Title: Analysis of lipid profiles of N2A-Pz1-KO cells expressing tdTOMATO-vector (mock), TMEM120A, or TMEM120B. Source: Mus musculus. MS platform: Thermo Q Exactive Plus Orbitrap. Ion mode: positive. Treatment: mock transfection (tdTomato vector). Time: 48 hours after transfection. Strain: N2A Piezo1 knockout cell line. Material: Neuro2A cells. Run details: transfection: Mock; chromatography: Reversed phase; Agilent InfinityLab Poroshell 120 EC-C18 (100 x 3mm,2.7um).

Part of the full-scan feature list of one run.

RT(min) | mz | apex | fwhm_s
16.94 | 852.836 | 5.6e5 | 10
16.94 | 868.859 | 9.9e4 | 13
16.95 | 908.805 | 3.1e5 | 11
16.96 | 509.492 | 6.7e5 | 12
16.96 | 765.732 | 4.4e5 | 10
16.96 | 811.792 | 1.8e5 | 4
16.96 | 789.721 | 1.2e5 | 11
16.96 | 966.904 | 8.7e4 | 12
16.96 | 864.800 | 6.7e5 | 12
16.96 | 537.524 | 6.3e5 | 12
16.96 | 791.747 | 3.3e5 | 12
16.96 | 880.858 | 1.2e5 | 9
16.97 | 878.851 | 5.8e5 | 12
16.97 | 535.508 | 2.6e5 | 12
16.97 | 858.789 | 2.0e5 | 14
16.99 | 892.868 | 5.4e5 | 12
16.99 | 563.539 | 3.7e5 | 11
16.99 | 939.839 | 9.1e4 | 15
17.00 | 891.819 | 3.4e5 | 13
17.00 | 792.751 | 2.3e5 | 10
17.00 | 693.626 | 2.2e5 | 9
17.00 | 673.591 | 1.1e5 | 10
17.01 | 614.586 | 1.2e5 | 8
17.02 | 879.855 | 3.7e5 | 11
17.02 | 619.542 | 2.7e5 | 10
17.02 | 859.793 | 1.3e5 | 13
17.02 | 905.870 | 1.3e5 | 12
17.02 | 536.511 | 1.0e5 | 9
17.02 | 890.816 | 5.2e5 | 12
17.02 | 884.805 | 4.1e5 | 11
17.02 | 549.487 | 8.3e4 | 10
17.03 | 718.649 | 5.9e5 | 11
17.03 | 642.608 | 3.0e5 | 10
17.03 | 668.634 | 2.7e5 | 6
17.03 | 704.633 | 9.2e4 | 9
17.04 | 839.745 | 4.1e5 | 12
17.04 | 620.545 | 1.1e5 | 11
17.05 | 817.763 | 1.1e5 | 11
17.06 | 928.831 | 4.8e5 | 18
17.06 | 716.634 | 2.3e5 | 14
17.06 | 904.867 | 2.0e5 | 12
17.06 | 641.663 | 1.1e5 | 8
17.07 | 918.883 | 2.0e5 | 13
17.08 | 910.821 | 2.8e5 | 23
17.08 | 640.659 | 2.1e5 | 11
17.08 | 937.897 | 1.6e5 | 11
17.09 | 717.636 | 1.7e5 | 12
17.10 | 911.824 | 1.8e5 | 23
17.11 | 857.755 | 4.3e5 | 11
17.11 | 936.894 | 2.5e5 | 10
17.11 | 917.835 | 1.5e5 | 14
17.12 | 922.878 | 3.2e5 | 11
17.12 | 796.774 | 3.0e5 | 10
17.12 | 964.916 | 8.7e4 | 11
17.14 | 916.831 | 2.1e5 | 16
17.14 | 855.810 | 2.0e5 | 11
17.14 | 678.617 | 9.1e4 | 13
17.15 | 823.793 | 2.7e5 | 13
17.15 | 695.652 | 2.5e5 | 10
17.15 | 865.761 | 1.0e5 | 16
17.15 | 859.762 | 1.0e5 | 9
17.15 | 884.774 | 5.3e5 | 11
17.15 | 372.361 | 9.0e4 | 17
17.16 | 395.366 | 1.9e5 | 11
17.17 | 948.894 | 4.1e5 | 11
17.17 | 962.910 | 3.7e5 | 10
17.17 | 907.848 | 3.7e5 | 12
17.17 | 827.745 | 7.6e4 | 9
17.18 | 694.649 | 4.3e5 | 10
17.18 | 822.790 | 4.2e5 | 13
17.18 | 881.825 | 3.5e5 | 11
17.18 | 367.335 | 2.9e5 | 13
17.18 | 669.626 | 1.4e5 | 10
17.18 | 632.633 | 8.2e4 | 10
17.20 | 848.805 | 2.8e5 | 13
17.21 | 909.786 | 6.9e5 | 11
17.21 | 885.777 | 1.7e5 | 10
17.21 | 974.909 | 2.5e5 | 11
17.21 | 988.925 | 2.4e5 | 12
17.21 | 954.847 | 1.2e5 | 16
17.22 | 375.156 | 9.5e4 | 107
17.23 | 940.852 | 2.1e5 | 18
17.23 | 368.339 | 1.0e5 | 12
17.25 | 932.858 | 4.1e5 | 16
17.25 | 697.589 | 2.1e5 | 9
17.25 | 360.323 | 1.5e5 | 61
17.26 | 935.802 | 1.9e5 | 12
17.28 | 659.573 | 3.0e5 | 10
17.28 | 381.351 | 8.7e4 | 11
17.28 | 866.816 | 2.2e5 | 16
17.28 | 682.649 | 8.6e4 | 9
17.29 | 720.664 | 2.6e5 | 11
17.29 | 694.638 | 9.9e4 | 9
17.30 | 423.398 | 3.0e5 | 10
17.30 | 817.751 | 2.1e5 | 9
17.30 | 874.821 | 8.6e4 | 18
17.31 | 886.821 | 3.2e5 | 17
17.31 | 840.825 | 1.3e5 | 11
17.31 | 966.868 | 8.7e4 | 18
17.32 | 793.763 | 6.6e5 | 11
17.32 | 721.668 | 1.5e5 | 11
17.33 | 565.555 | 4.3e5 | 13
17.33 | 936.836 | 1.7e5 | 12
17.33 | 867.819 | 1.5e5 | 13
17.34 | 538.527 | 5.7e5 | 12
17.34 | 887.824 | 2.1e5 | 17
17.34 | 409.382 | 1.4e5 | 19
17.34 | 706.648 | 1.1e5 | 19
17.34 | 551.503 | 1.5e5 | 12
17.35 | 424.401 | 1.0e5 | 10
17.36 | 865.840 | 5.1e5 | 11
17.36 | 510.496 | 9.1e4 | 11
17.37 | 907.886 | 6.3e5 | 13
17.37 | 892.831 | 3.4e5 | 16
17.37 | 820.782 | 3.1e5 | 12
17.39 | 957.866 | 1.5e5 | 14
17.40 | 819.779 | 5.8e5 | 11
17.40 | 591.570 | 2.3e5 | 13
17.40 | 919.850 | 1.6e5 | 14
17.40 | 536.957 | 1.4e5 | 421
17.40 | 922.905 | 2.4e5 | 12
17.41 | 912.836 | 3.2e5 | 13
17.41 | 589.555 | 1.4e5 | 12
17.42 | 890.851 | 4.4e5 | 13
17.42 | 932.898 | 4.2e5 | 12
17.42 | 918.847 | 3.2e5 | 13
17.42 | 478.389 | 2.7e5 | 425
17.42 | 845.794 | 2.0e5 | 13
17.42 | 577.518 | 1.3e5 | 13
17.43 | 592.574 | 1.1e5 | 10
17.43 | 535.508 | 8.5e4 | 12
17.43 | 597.014 | 7.6e4 | 413
17.44 | 647.573 | 4.6e5 | 12
17.44 | 956.862 | 2.0e5 | 17
17.45 | 921.902 | 6.5e5 | 13
17.45 | 933.902 | 2.7e5 | 12
17.45 | 366.264 | 2.3e5 | 440
17.45 | 944.862 | 1.2e5 | 18
17.46 | 946.914 | 4.4e5 | 13
17.46 | 598.938 | 9.2e4 | 21
17.47 | 687.677 | 9.3e4 | 10
17.47 | 544.457 | 8.5e4 | 36
17.47 | 869.782 | 1.7e5 | 11
17.47 | 402.227 | 9.0e4 | 187
17.48 | 642.617 | 6.5e5 | 12
17.48 | 380.279 | 2.6e5 | 286
17.48 | 702.701 | 1.1e5 | 15
17.49 | 860.889 | 4.4e5 | 12
17.49 | 658.650 | 2.3e5 | 11
17.49 | 463.345 | 2.3e5 | 183
17.49 | 472.435 | 1.9e5 | 126
17.49 | 705.715 | 1.9e5 | 16
17.49 | 865.837 | 1.8e5 | 3
17.49 | 429.408 | 1.6e5 | 13
17.49 | 534.451 | 9.7e4 | 393
17.49 | 972.930 | 9.0e4 | 14
17.50 | 1026.994 | 4.7e5 | 10
17.50 | 682.637 | 3.9e5 | 16
17.50 | 492.404 | 3.4e5 | 290
17.50 | 597.936 | 2.9e5 | 385
17.50 | 369.578 | 1.2e5 | 9
17.50 | 567.914 | 8.6e4 | 5
17.50 | 330.336 | 8.1e4 | 6
17.50 | 1010.894 | 7.7e4 | 20
17.51 | 386.377 | 3.0e5 | 10
17.51 | 313.288 | 2.9e5 | 11
17.51 | 520.436 | 2.5e5 | 238
17.51 | 1019.950 | 1.8e5 | 9
17.51 | 950.909 | 1.7e5 | 10
17.51 | 938.852 | 1.7e5 | 13
17.51 | 372.369 | 1.1e5 | 9
17.51 | 651.607 | 1.0e5 | 9
17.51 | 698.671 | 9.4e4 | 15
17.51 | 526.431 | 8.0e4 | 3
17.51 | 373.363 | 7.7e4 | 4
17.52 | 704.711 | 6.9e5 | 16
17.52 | 449.330 | 2.6e5 | 273
17.52 | 502.410 | 1.5e5 | 104
17.52 | 401.377 | 1.3e5 | 11
17.52 | 403.232 | 1.0e5 | 285
17.52 | 535.883 | 8.3e4 | 45
17.52 | 438.378 | 8.1e4 | 26
17.53 | 696.665 | 5.0e5 | 16
17.53 | 679.625 | 2.2e5 | 17
17.53 | 501.408 | 2.0e5 | 242
17.53 | 951.913 | 1.7e5 | 9
17.53 | 493.407 | 1.2e5 | 169
17.53 | 882.838 | 4.8e5 | 12
17.53 | 372.360 | 4.8e5 | 12
17.53 | 824.805 | 3.7e5 | 11
17.53 | 397.382 | 3.0e5 | 13
17.53 | 689.692 | 2.5e5 | 16
17.53 | 444.274 | 2.0e5 | 138
17.53 | 964.925 | 1.9e5 | 10
17.53 | 516.426 | 1.2e5 | 126
17.53 | 431.262 | 9.8e4 | 50
17.53 | 469.403 | 7.9e4 | 85
17.54 | 371.365 | 2.8e5 | 11
17.54 | 486.355 | 1.0e5 | 385
17.55 | 506.420 | 2.2e5 | 423
17.55 | 885.787 | 2.0e5 | 12
17.55 | 696.606 | 1.0e5 | 11
17.55 | 487.392 | 9.9e4 | 316
17.56 | 529.439 | 1.7e5 | 19
17.56 | 500.371 | 1.7e5 | 375
17.56 | 548.467 | 1.2e5 | 18
17.56 | 455.387 | 1.1e5 | 159
17.56 | 945.866 | 8.4e4 | 12
17.56 | 593.905 | 7.9e4 | 7
17.56 | 958.914 | 7.6e4 | 12
17.57 | 697.667 | 3.0e5 | 15
17.57 | 301.288 | 1.1e5 | 14
17.57 | 862.895 | 9.3e4 | 10
17.58 | 850.821 | 6.7e5 | 13
17.58 | 694.648 | 4.6e5 | 18
17.58 | 990.941 | 2.2e5 | 10
17.58 | 515.424 | 2.1e5 | 291
17.58 | 886.790 | 1.3e5 | 12
17.58 | 369.127 | 9.3e4 | 11
17.58 | 939.825 | 7.5e4 | 11
17.59 | 911.802 | 3.6e5 | 12
17.59 | 893.792 | 1.7e5 | 15
17.60 | 537.878 | 2.5e5 | 386
17.60 | 976.925 | 2.3e5 | 11
17.60 | 563.915 | 2.0e5 | 443
17.60 | 856.776 | 1.0e5 | 10
17.61 | 458.420 | 1.7e5 | 340
17.61 | 1016.956 | 1.3e5 | 10
17.61 | 1002.941 | 1.3e5 | 13
17.61 | 490.337 | 7.5e4 | 260
17.62 | 674.592 | 6.1e5 | 17
17.62 | 968.883 | 1.2e5 | 17
17.62 | 855.776 | 8.9e4 | 11
17.63 | 876.836 | 3.7e5 | 11
17.63 | 695.652 | 2.3e5 | 20
17.63 | 530.441 | 1.4e5 | 186
17.65 | 937.818 | 3.0e5 | 11
17.65 | 430.258 | 2.3e5 | 269
17.65 | 969.887 | 9.4e4 | 19
17.66 | 877.840 | 2.2e5 | 11
17.66 | 963.833 | 9.0e4 | 12
17.67 | 595.940 | 9.5e4 | 375
17.68 | 440.279 | 7.9e4 | 161
17.69 | 914.852 | 2.9e5 | 15
17.69 | 621.973 | 1.7e5 | 455
17.70 | 383.366 | 2.6e5 | 13
17.70 | 656.633 | 8.8e4 | 15
17.71 | 661.588 | 1.0e5 | 11
17.72 | 682.650 | 1.8e5 | 12
17.72 | 902.852 | 8.2e4 | 16
17.73 | 894.847 | 1.7e5 | 13
17.74 | 551.503 | 9.2e4 | 11
17.75 | 915.855 | 1.8e5 | 15
17.75 | 593.586 | 1.4e5 | 12
17.75 | 579.534 | 8.6e4 | 13
17.76 | 922.915 | 6.1e5 | 11
17.76 | 821.795 | 5.3e5 | 11
17.76 | 683.652 | 1.1e5 | 11
17.77 | 509.492 | 1.3e5 | 13
17.78 | 868.857 | 1.2e5 | 11
17.79 | 687.604 | 7.7e4 | 10
17.79 | 537.523 | 5.2e5 | 14
17.79 | 984.893 | 8.9e4 | 18
17.80 | 934.914 | 6.8e5 | 12
17.80 | 848.814 | 2.5e5 | 12
17.80 | 920.863 | 2.5e5 | 13
17.80 | 823.802 | 1.0e5 | 11
17.82 | 948.930 | 6.2e5 | 12
17.83 | 847.810 | 4.0e5 | 12
17.84 | 893.871 | 4.7e5 | 12
17.84 | 947.882 | 9.2e4 | 14
17.85 | 591.570 | 4.9e5 | 12
17.85 | 936.921 | 1.6e5 | 12
17.85 | 563.539 | 2.8e5 | 14
17.85 | 975.949 | 1.5e5 | 14
17.86 | 919.887 | 2.0e5 | 13
17.86 | 954.769 | 7.5e4 | 12
17.87 | 946.878 | 1.4e5 | 15
17.87 | 873.825 | 1.3e5 | 12
17.88 | 960.930 | 2.6e5 | 12
17.89 | 940.868 | 1.2e5 | 17
17.89 | 507.423 | 8.0e4 | 414
17.90 | 918.882 | 3.1e5 | 13
17.91 | 974.946 | 2.3e5 | 13
17.99 | 913.818 | 2.0e5 | 11
17.99 | 921.823 | 1.3e5 | 16
17.99 | 978.941 | 7.9e4 | 12
18.00 | 852.837 | 3.0e5 | 14
18.01 | 675.604 | 6.6e5 | 12
18.01 | 670.649 | 4.8e5 | 11
18.01 | 698.681 | 1.0e5 | 11
18.02 | 878.852 | 4.6e5 | 13
18.02 | 702.623 | 1.3e5 | 12
18.03 | 1018.972 | 8.9e4 | 11
18.04 | 963.910 | 1.2e5 | 13
18.04 | 1004.957 | 1.0e5 | 12
18.04 | 883.808 | 8.9e4 | 13
18.04 | 701.620 | 2.7e5 | 12
18.04 | 937.890 | 1.2e5 | 12
18.04 | 724.696 | 9.7e4 | 11
18.05 | 939.834 | 3.3e5 | 13
18.06 | 965.849 | 2.4e5 | 13
18.06 | 989.928 | 7.6e4 | 14
18.09 | 966.853 | 1.7e5 | 13
18.09 | 905.871 | 1.5e5 | 15
18.10 | 943.887 | 8.0e4 | 19
18.12 | 904.868 | 2.4e5 | 14
18.13 | 986.910 | 5.0e5 | 13
18.13 | 942.884 | 1.3e5 | 20
18.16 | 991.865 | 8.4e4 | 13
18.21 | 922.879 | 1.3e5 | 20
18.23 | 849.826 | 3.0e5 | 12
18.23 | 923.882 | 8.7e4 | 20
18.24 | 936.930 | 3.4e5 | 11
18.24 | 950.946 | 2.7e5 | 11
18.24 | 538.527 | 1.1e5 | 13
18.25 | 896.889 | 7.9e4 | 10
18.28 | 876.845 | 1.3e5 | 12
18.29 | 962.946 | 3.5e5 | 12
18.29 | 593.586 | 3.4e5 | 11
18.29 | 895.881 | 2.9e5 | 14
18.29 | 537.524 | 2.5e5 | 13
18.29 | 899.830 | 2.3e5 | 12
18.29 | 566.558 | 1.4e5 | 14
18.30 | 921.902 | 3.0e5 | 12
18.30 | 977.965 | 1.9e5 | 13
18.30 | 948.894 | 1.6e5 | 15
18.31 | 565.555 | 3.2e5 | 15
18.31 | 619.602 | 1.2e5 | 13
18.32 | 976.962 | 2.7e5 | 12
18.32 | 591.570 | 1.4e5 | 15
18.33 | 875.842 | 2.2e5 | 13
18.34 | 974.910 | 9.7e4 | 16
18.35 | 563.539 | 1.4e5 | 15
18.35 | 1002.977 | 1.1e5 | 12
18.35 | 989.965 | 1.0e5 | 13
18.36 | 947.918 | 1.4e5 | 15
18.36 | 925.845 | 1.2e5 | 13
18.38 | 923.839 | 5.1e5 | 14
18.38 | 988.962 | 1.6e5 | 12
18.40 | 946.914 | 1.9e5 | 15
18.43 | 944.899 | 3.9e5 | 16
18.44 | 949.855 | 9.5e4 | 16
18.49 | 880.869 | 1.5e5 | 17
18.49 | 941.850 | 2.1e5 | 11
18.53 | 1032.988 | 8.2e4 | 13
18.54 | 967.865 | 3.3e5 | 12
18.54 | 906.884 | 2.6e5 | 15
18.54 | 991.942 | 1.2e5 | 13
18.56 | 965.921 | 1.1e5 | 13
18.57 | 703.636 | 9.0e4 | 11
18.57 | 729.651 | 8.6e4 | 11
18.58 | 1016.954 | 1.0e5 | 15
18.59 | 724.696 | 2.2e5 | 11
18.59 | 993.881 | 2.1e5 | 13
18.63 | 1014.941 | 2.7e5 | 16
18.63 | 932.900 | 1.4e5 | 15
18.75 | 950.910 | 1.0e5 | 13
18.78 | 877.858 | 1.3e5 | 10
18.78 | 978.978 | 1.3e5 | 12
18.80 | 593.586 | 9.8e4 | 15
18.81 | 899.839 | 5.4e5 | 12
18.81 | 565.555 | 1.7e5 | 12
18.81 | 964.962 | 1.6e5 | 12
18.81 | 537.524 | 1.3e5 | 12
18.81 | 976.926 | 1.2e5 | 14
18.81 | 979.981 | 8.9e4 | 10
18.81 | 621.618 | 8.9e4 | 12
18.84 | 925.855 | 6.8e5 | 13
18.84 | 1004.993 | 1.6e5 | 12
18.85 | 555.889 | 7.9e4 | 268
18.86 | 990.978 | 1.9e5 | 13
18.86 | 903.873 | 1.1e5 | 15
18.87 | 951.870 | 3.2e5 | 14
18.91 | 974.946 | 1.1e5 | 15
18.92 | 1016.993 | 8.3e4 | 13
19.00 | 972.931 | 1.8e5 | 17
19.05 | 965.929 | 5.4e5 | 11
19.07 | 969.881 | 1.4e5 | 12
19.07 | 908.900 | 9.4e4 | 13
19.07 | 964.926 | 6.8e5 | 12
19.11 | 995.897 | 2.3e5 | 12
19.13 | 960.931 | 7.7e4 | 16
19.13 | 934.915 | 1.4e5 | 15
19.14 | 1022.916 | 8.3e4 | 15
19.15 | 1016.957 | 5.6e5 | 15
19.15 | 1018.965 | 1.7e5 | 15
19.18 | 1021.912 | 1.2e5 | 15
19.19 | 1017.960 | 4.1e5 | 15
19.19 | 753.731 | 2.7e5 | 11
19.21 | 1042.973 | 1.1e5 | 18
19.22 | 752.727 | 4.9e5 | 11
19.22 | 757.683 | 2.1e5 | 11
19.38 | 927.871 | 3.3e5 | 11
19.38 | 992.993 | 9.1e4 | 12
19.41 | 951.944 | 1.0e5 | 13
19.42 | 1019.009 | 1.0e5 | 13
19.44 | 953.886 | 4.0e5 | 13
19.44 | 976.957 | 1.9e5 | 15
19.45 | 1020.013 | 8.7e4 | 13
